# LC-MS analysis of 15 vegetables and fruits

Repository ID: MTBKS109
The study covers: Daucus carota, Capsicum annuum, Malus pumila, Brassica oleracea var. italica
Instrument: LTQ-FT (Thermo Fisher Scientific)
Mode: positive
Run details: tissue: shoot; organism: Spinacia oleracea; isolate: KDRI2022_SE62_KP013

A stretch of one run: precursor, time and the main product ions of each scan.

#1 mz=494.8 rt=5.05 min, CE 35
idx	ProductMz	Rel. Int.
1	453.8	100
2	471.1	7
3	471.8	2

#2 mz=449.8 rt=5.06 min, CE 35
idx	ProductMz	Rel. Int.
1	233.1	17
2	315.5	23
3	323.5	17
4	359.0	50
5	359.7	47
6	376.3	21
7	379.5	19
8	389.0	20
9	404.7	100
10	408.8	22
11	414.4	19
12	419.2	26
13	435.1	23
14	449.6	19

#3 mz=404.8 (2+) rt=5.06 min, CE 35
idx	ProductMz	Rel. Int.
1	250.7	4
2	345.3	8
3	347.1	3
4	359.1	3
5	363.9	100
6	370.5	2
7	374.5	3
8	375.1	4
9	381.3	2
10	384.0	7
11	386.6	7
12	387.3	3
13	389.5	4
14	392.9	2

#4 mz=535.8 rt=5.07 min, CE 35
idx	ProductMz	Rel. Int.
1	243.0	25
2	265.4	47
3	284.3	43
4	358.9	27
5	424.1	29
6	439.4	38
7	453.0	32
8	473.1	31
9	504.8	39
10	512.7	45
11	515.5	46
12	519.2	100
13	521.1	62
14	526.8	40

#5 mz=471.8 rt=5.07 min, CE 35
idx	ProductMz	Rel. Int.
1	275.2	40
2	399.2	36
3	408.2	58
4	425.2	45
5	430.5	68
6	431.3	43
7	441.2	37
8	443.5	37
9	444.9	45
10	448.2	49
11	452.6	57
12	453.2	100
13	458.9	55
14	462.7	83

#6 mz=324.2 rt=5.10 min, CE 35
idx	ProductMz	Rel. Int.
1	212.1	4
2	268.1	100

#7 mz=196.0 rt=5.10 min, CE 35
idx	ProductMz	Rel. Int.
1	113.6	3
2	126.0	2
3	139.0	4
4	150.0	7
5	151.9	12
6	154.9	100
7	165.9	2
8	168.0	12
9	177.9	24
10	179.0	7
11	184.1	3

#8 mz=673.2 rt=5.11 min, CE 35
idx	ProductMz	Rel. Int.
1	309.9	41
2	575.3	15
3	627.1	13
4	627.7	75
5	629.1	100
6	637.2	29
7	652.7	67
8	673.5	77

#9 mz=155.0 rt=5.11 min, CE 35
idx	ProductMz	Rel. Int.
1	113.8	100

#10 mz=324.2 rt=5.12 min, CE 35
idx	ProductMz	Rel. Int.
1	212.1	2
2	268.1	30
3	269.2	100
4	304.8	3
5	307.1	5

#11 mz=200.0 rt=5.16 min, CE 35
idx	ProductMz	Rel. Int.
1	158.9	100
2	181.9	5

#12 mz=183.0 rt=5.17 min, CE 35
idx	ProductMz	Rel. Int.
1	141.8	100

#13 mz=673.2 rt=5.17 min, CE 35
idx	ProductMz	Rel. Int.
1	288.1	17
2	627.5	24
3	631.5	20
4	636.6	20
5	637.7	100
6	650.6	68
7	673.4	98

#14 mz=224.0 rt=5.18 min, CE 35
idx	ProductMz	Rel. Int.
1	156.1	2
2	166.8	3
3	179.5	7
4	181.9	7
5	182.9	100
6	191.7	3
7	194.0	3
8	196.1	9
9	200.8	4
10	203.8	5
11	206.1	12
12	208.0	13

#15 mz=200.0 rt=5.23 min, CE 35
idx	ProductMz	Rel. Int.
1	158.8	100
2	181.9	4

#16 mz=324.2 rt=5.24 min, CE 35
idx	ProductMz	Rel. Int.
1	213.1	3
2	268.1	25
3	269.1	100
4	307.2	4

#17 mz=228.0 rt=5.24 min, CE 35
idx	ProductMz	Rel. Int.
1	186.8	100
2	209.8	5

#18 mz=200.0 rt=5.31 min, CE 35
idx	ProductMz	Rel. Int.
1	112.0	2
2	158.9	100
3	176.8	2
4	182.0	3

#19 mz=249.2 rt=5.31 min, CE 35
idx	ProductMz	Rel. Int.
1	101.0	7
2	114.9	35
3	116.9	13
4	172.4	18
5	173.0	100
6	175.1	8
7	203.0	18
8	205.0	5
9	206.9	5
10	207.9	12
11	208.9	10
12	221.0	10
13	231.0	18
14	232.0	6

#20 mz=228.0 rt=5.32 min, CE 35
idx	ProductMz	Rel. Int.
1	186.8	100
2	200.1	2
3	210.0	3

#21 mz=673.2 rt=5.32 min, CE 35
idx	ProductMz	Rel. Int.
1	544.2	39
2	576.5	88
3	593.9	100
4	610.6	51
5	663.9	81

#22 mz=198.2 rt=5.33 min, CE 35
idx	ProductMz	Rel. Int.
1	68.9	37
2	80.9	50
3	82.9	84
4	92.9	40
5	95.0	44
6	96.9	100
7	99.9	34
8	106.9	59
9	110.9	34
10	113.9	28
11	121.0	45
12	128.1	30
13	135.1	23
14	156.9	36

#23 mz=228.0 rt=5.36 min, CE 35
idx	ProductMz	Rel. Int.
1	186.9	100
2	210.1	3

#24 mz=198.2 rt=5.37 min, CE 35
idx	ProductMz	Rel. Int.
1	68.9	36
2	78.8	23
3	80.9	49
4	82.9	85
5	85.9	19
6	93.0	31
7	94.9	40
8	96.8	100
9	100.0	25
10	107.0	37
11	111.0	24
12	113.9	28
13	121.0	46
14	180.0	22

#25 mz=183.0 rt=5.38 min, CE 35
idx	ProductMz	Rel. Int.
1	141.8	100

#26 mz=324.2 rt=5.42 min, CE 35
idx	ProductMz	Rel. Int.
1	213.1	4
2	268.1	32
3	269.1	100
4	270.3	2
5	284.0	2
6	307.0	6

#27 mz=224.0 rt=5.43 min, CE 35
idx	ProductMz	Rel. Int.
1	97.9	2
2	166.3	2
3	180.0	3
4	181.0	3
5	182.9	100
6	196.1	5
7	200.9	6
8	205.5	4
9	206.1	5
10	206.9	10
11	208.0	31
12	221.6	2

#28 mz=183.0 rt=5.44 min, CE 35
idx	ProductMz	Rel. Int.
1	141.8	100

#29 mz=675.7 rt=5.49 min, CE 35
idx	ProductMz	Rel. Int.
1	367.3	19
2	621.0	18
3	629.6	33
4	645.1	25
5	670.5	100

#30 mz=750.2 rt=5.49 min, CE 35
idx	ProductMz	Rel. Int.
1	649.2	45
2	722.0	47
3	737.0	33
4	740.2	100

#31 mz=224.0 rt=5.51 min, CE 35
idx	ProductMz	Rel. Int.
1	128.1	2
2	178.0	5
3	180.2	5
4	182.9	100
5	196.0	5
6	200.9	6
7	204.0	3
8	206.0	19
9	206.9	3
10	208.0	32
11	209.6	3

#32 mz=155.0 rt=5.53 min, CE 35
idx	ProductMz	Rel. Int.
1	113.8	100

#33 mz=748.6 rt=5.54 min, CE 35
idx	ProductMz	Rel. Int.
1	618.4	34
2	651.9	10
3	719.0	23
4	726.4	24
5	731.1	100

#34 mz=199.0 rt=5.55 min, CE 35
idx	ProductMz	Rel. Int.
1	68.9	28
2	78.9	18
3	80.9	18
4	82.9	60
5	84.0	26
6	85.9	23
7	93.0	18
8	97.0	53
9	99.9	25
10	107.0	31
11	111.0	100
12	121.1	26
13	158.0	70
14	181.1	50

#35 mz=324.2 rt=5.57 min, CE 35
idx	ProductMz	Rel. Int.
1	212.1	3
2	268.1	100

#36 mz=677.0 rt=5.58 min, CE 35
idx	ProductMz	Rel. Int.
1	614.9	37
2	630.8	46
3	658.5	100
4	663.9	23

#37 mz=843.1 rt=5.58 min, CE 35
idx	ProductMz	Rel. Int.
1	777.5	59
2	825.6	18
3	833.5	100

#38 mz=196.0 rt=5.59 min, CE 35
idx	ProductMz	Rel. Int.
1	109.8	3
2	110.8	4
3	136.0	3
4	137.9	8
5	139.0	20
6	150.9	4
7	151.8	7
8	154.8	100
9	161.2	3
10	168.1	3
11	172.7	3
12	175.2	4
13	177.9	25
14	179.0	4

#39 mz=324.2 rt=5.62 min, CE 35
idx	ProductMz	Rel. Int.
1	212.0	3
2	268.1	100

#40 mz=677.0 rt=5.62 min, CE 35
idx	ProductMz	Rel. Int.
1	471.4	50
2	500.6	53
3	546.8	100
4	635.7	85
5	654.2	84
6	659.0	82
7	668.1	58

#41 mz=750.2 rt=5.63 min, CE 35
idx	ProductMz	Rel. Int.
1	719.3	100
2	727.4	60
3	731.6	28

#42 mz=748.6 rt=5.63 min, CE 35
idx	ProductMz	Rel. Int.
1	623.7	17
2	710.1	32
3	726.7	100
4	729.8	40
5	731.5	12

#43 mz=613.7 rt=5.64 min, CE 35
idx	ProductMz	Rel. Int.
1	221.0	73
2	397.1	44
3	415.5	32
4	485.3	37
5	529.7	52
6	531.8	46
7	558.6	30
8	568.4	58
9	570.7	80
10	572.7	100
11	593.2	60
12	594.2	28
13	595.4	77
14	596.2	31

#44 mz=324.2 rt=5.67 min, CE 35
idx	ProductMz	Rel. Int.
1	212.0	4
2	268.1	100

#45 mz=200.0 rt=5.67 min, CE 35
idx	ProductMz	Rel. Int.
1	158.8	100
2	176.8	2
3	182.1	2

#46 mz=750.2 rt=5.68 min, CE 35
idx	ProductMz	Rel. Int.
1	623.4	51
2	703.3	49
3	721.0	49
4	739.4	100
5	740.6	33
6	741.3	94

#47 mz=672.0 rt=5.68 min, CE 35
idx	ProductMz	Rel. Int.
1	525.6	7
2	532.9	19
3	642.9	59
4	644.5	100
5	653.8	38

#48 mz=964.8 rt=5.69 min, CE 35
idx	ProductMz	Rel. Int.
1	946.7	100

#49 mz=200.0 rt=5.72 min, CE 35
idx	ProductMz	Rel. Int.
1	158.8	100
2	181.8	6

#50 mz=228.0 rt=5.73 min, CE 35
idx	ProductMz	Rel. Int.
1	186.8	100
2	210.1	2

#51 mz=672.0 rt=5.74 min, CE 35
idx	ProductMz	Rel. Int.
1	222.2	74
2	426.3	57
3	514.2	24
4	555.2	29
5	627.2	83
6	653.2	82
7	662.9	100

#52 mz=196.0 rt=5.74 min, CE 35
idx	ProductMz	Rel. Int.
1	137.9	5
2	139.0	20
3	150.1	3
4	151.8	4
5	154.3	6
6	154.9	100
7	161.3	2
8	167.9	6
9	172.7	4
10	175.1	3
11	177.4	4
12	178.1	27
13	179.0	8

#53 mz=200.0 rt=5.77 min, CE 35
idx	ProductMz	Rel. Int.
1	158.8	100
2	182.0	2

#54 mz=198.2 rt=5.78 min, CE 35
idx	ProductMz	Rel. Int.
1	68.9	43
2	80.9	51
3	82.9	71
4	92.9	36
5	94.9	49
6	97.0	100
7	99.9	26
8	106.9	67
9	110.9	29
10	113.9	25
11	121.0	42
12	128.0	38
13	156.9	31
14	180.2	23

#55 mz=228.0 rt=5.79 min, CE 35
idx	ProductMz	Rel. Int.
1	186.9	100
2	210.2	2

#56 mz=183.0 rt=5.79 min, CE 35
idx	ProductMz	Rel. Int.
1	141.8	100

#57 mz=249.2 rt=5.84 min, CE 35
idx	ProductMz	Rel. Int.
1	100.7	6
2	114.9	44
3	117.0	15
4	171.8	3
5	172.9	100
6	173.8	2
7	174.9	14
8	193.1	5
9	203.0	7
10	206.8	3
11	207.9	8
12	208.8	3
13	228.6	3
14	230.8	17

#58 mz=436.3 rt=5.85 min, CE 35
idx	ProductMz	Rel. Int.
1	390.9	100
2	413.9	2
3	418.4	2

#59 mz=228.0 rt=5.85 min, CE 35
idx	ProductMz	Rel. Int.
1	186.9	100
2	210.0	6

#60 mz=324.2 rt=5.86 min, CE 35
idx	ProductMz	Rel. Int.
1	213.1	3
2	268.1	30
3	269.1	100
4	283.3	2
5	307.0	4

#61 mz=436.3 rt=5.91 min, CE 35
idx	ProductMz	Rel. Int.
1	260.7	4
2	278.2	2
3	279.0	8
4	369.1	2
5	390.3	5
6	390.9	100
7	395.0	5
8	418.7	3

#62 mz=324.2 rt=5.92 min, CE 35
idx	ProductMz	Rel. Int.
1	268.2	33
2	269.2	100
3	283.1	2
4	307.0	4

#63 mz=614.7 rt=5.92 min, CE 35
idx	ProductMz	Rel. Int.
1	371.2	56
2	397.3	73
3	411.3	63
4	456.2	21
5	493.8	19
6	497.1	21
7	530.4	30
8	569.1	84
9	573.7	40
10	574.9	60
11	584.9	100
12	595.7	56

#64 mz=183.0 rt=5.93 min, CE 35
idx	ProductMz	Rel. Int.
1	141.8	100

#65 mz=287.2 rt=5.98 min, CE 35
idx	ProductMz	Rel. Int.
1	133.1	17
2	159.0	18
3	163.0	29
4	185.1	27
5	188.9	33
6	199.0	32
7	213.1	38
8	215.1	19
9	224.9	30
10	245.8	45
11	259.2	42
12	266.1	26
13	268.7	45
14	269.3	100

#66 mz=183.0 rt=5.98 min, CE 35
idx	ProductMz	Rel. Int.
1	141.8	100

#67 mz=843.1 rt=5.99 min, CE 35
idx	ProductMz	Rel. Int.
1	713.0	36
2	748.5	19
3	764.1	100
4	787.7	91

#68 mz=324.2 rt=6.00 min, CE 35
idx	ProductMz	Rel. Int.
1	212.1	3
2	213.0	2
3	268.2	27
4	269.1	100
5	307.1	3

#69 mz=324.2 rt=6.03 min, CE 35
idx	ProductMz	Rel. Int.
1	212.1	3
2	268.1	100

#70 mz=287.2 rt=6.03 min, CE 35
idx	ProductMz	Rel. Int.
1	149.1	25
2	161.0	33
3	163.1	27
4	177.1	32
5	187.0	24
6	194.9	16
7	199.1	42
8	211.0	20
9	222.8	31
10	225.0	37
11	245.8	40
12	259.3	16
13	269.1	100
14	270.1	25

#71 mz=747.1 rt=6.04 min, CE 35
idx	ProductMz	Rel. Int.
1	544.2	100
2	727.3	81

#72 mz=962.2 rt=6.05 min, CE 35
idx	ProductMz	Rel. Int.
1	944.2	63
2	952.3	37
3	962.4	100

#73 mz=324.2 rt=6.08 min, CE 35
idx	ProductMz	Rel. Int.
1	212.0	3
2	268.1	100

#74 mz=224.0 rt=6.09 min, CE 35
idx	ProductMz	Rel. Int.
1	140.0	5
2	151.9	6
3	153.3	6
4	167.8	9
5	177.8	4
6	178.9	5
7	182.8	100
8	196.2	12
9	200.9	10
10	205.5	9
11	206.2	10
12	207.3	24
13	208.1	44
14	209.5	6

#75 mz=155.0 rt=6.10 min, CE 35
idx	ProductMz	Rel. Int.
1	113.8	100

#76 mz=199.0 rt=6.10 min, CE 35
idx	ProductMz	Rel. Int.
1	68.8	58
2	80.9	40
3	82.9	65
4	92.8	37
5	94.9	42
6	96.9	64
7	100.0	21
8	106.9	27
9	111.0	100
10	113.9	22
11	121.0	55
12	128.1	26
13	158.0	84
14	181.0	41

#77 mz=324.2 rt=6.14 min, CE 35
idx	ProductMz	Rel. Int.
1	212.1	4
2	268.1	100

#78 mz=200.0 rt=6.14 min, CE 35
idx	ProductMz	Rel. Int.
1	158.9	100
2	181.9	4

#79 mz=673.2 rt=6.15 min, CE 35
idx	ProductMz	Rel. Int.
1	423.1	16
2	577.1	100
3	655.1	85
4	655.8	13
5	659.1	43
6	673.5	16

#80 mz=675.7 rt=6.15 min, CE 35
idx	ProductMz	Rel. Int.
1	366.6	100
2	675.9	92

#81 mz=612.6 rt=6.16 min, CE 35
idx	ProductMz	Rel. Int.
1	205.0	39
2	305.6	14
3	357.2	12
4	391.5	28
5	437.4	21
6	566.0	26
7	568.5	24
8	574.9	17
9	582.0	27
10	586.1	41
11	593.9	35
12	595.3	100

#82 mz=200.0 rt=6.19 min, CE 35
idx	ProductMz	Rel. Int.
1	158.8	100
2	182.0	4

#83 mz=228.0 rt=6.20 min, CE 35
idx	ProductMz	Rel. Int.
1	186.9	100
2	209.8	3

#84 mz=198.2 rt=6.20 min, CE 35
idx	ProductMz	Rel. Int.
1	68.9	46
2	80.8	56
3	82.9	100
4	92.9	41
5	94.9	43
6	97.0	91
7	99.8	33
8	107.0	56
9	110.9	31
10	114.0	33
11	121.0	45
12	124.9	22
13	128.0	22
14	180.0	24

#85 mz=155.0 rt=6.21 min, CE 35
idx	ProductMz	Rel. Int.
1	113.7	100

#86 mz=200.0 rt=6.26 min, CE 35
idx	ProductMz	Rel. Int.
1	158.8	100
2	181.9	3

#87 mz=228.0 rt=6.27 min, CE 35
idx	ProductMz	Rel. Int.
1	186.8	100
2	210.0	4

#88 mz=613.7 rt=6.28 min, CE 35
idx	ProductMz	Rel. Int.
1	265.3	40
2	307.4	42
3	355.0	100
4	397.1	30
5	483.2	72
6	536.9	40
7	564.3	23
8	567.8	52
9	569.4	48
10	595.3	65
11	599.7	70
12	613.5	25

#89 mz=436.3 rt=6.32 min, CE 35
idx	ProductMz	Rel. Int.
1	260.2	5
2	278.8	3
3	380.6	7
4	390.9	100
5	395.1	7
6	408.0	2
7	413.6	5
8	415.5	3
9	419.0	4
10	427.9	3

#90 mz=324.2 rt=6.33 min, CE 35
idx	ProductMz	Rel. Int.
1	268.1	25
2	269.2	100

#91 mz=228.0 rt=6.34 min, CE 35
idx	ProductMz	Rel. Int.
1	186.8	100
2	204.7	2
3	210.0	4
